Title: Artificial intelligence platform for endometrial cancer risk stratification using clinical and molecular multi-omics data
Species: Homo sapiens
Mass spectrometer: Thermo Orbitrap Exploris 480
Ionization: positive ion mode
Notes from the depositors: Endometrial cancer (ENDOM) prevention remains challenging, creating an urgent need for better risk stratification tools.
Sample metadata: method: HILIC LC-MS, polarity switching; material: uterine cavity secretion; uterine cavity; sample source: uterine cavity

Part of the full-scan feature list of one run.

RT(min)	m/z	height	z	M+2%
7.06	448.916	7.4e5	-	-
7.06	694.743	6.3e5	-	-
7.07	342.952	1.7e6	-	-
7.07	530.919	6.0e5	-	-
7.08	716.817	1.5e6	-	-
7.08	124.938	6.0e5	-	-
7.09	674.035	3.3e6	1	-
7.09	426.992	3.2e6	1	-
7.09	778.020	1.1e6	-	-
7.09	138.055	7.5e5	-	-
7.10	652.053	4.6e6	1	-
7.10	565.138	3.1e6	1	-
7.10	630.071	3.0e6	-	-
7.10	587.120	2.8e6	1	-
7.10	156.964	2.6e6	-	-
7.10	696.017	2.1e6	1	-
7.10	610.853	2.1e6	1	-
7.10	609.102	1.6e6	1	-
7.10	260.949	1.5e6	-	-
7.10	631.083	1.3e6	-	-
7.10	864.751	1.2e6	-	-
7.10	822.783	1.1e6	-	-
7.10	756.810	8.1e5	-	-
7.10	687.796	7.6e5	-	-
7.10	699.775	7.1e5	-	-
7.10	886.735	6.6e5	-	-
7.10	128.960	5.8e5	-	-
7.10	717.999	5.6e5	-	-
7.11	954.686	1.7e6	-	-
7.11	102.092	1.5e6	-	-
7.11	740.778	1.4e6	-	-
7.11	780.771	8.8e5	-	-
7.11	257.075	5.6e5	-	-
7.13	544.881	2.6e6	-	-
7.13	140.068	2.0e6	-	-
7.13	605.793	1.4e6	-	-
7.13	184.095	6.9e5	-	-
7.13	168.946	6.7e5	-	-
7.13	255.098	6.4e5	-	-
7.14	162.113	6.7e6	-	-
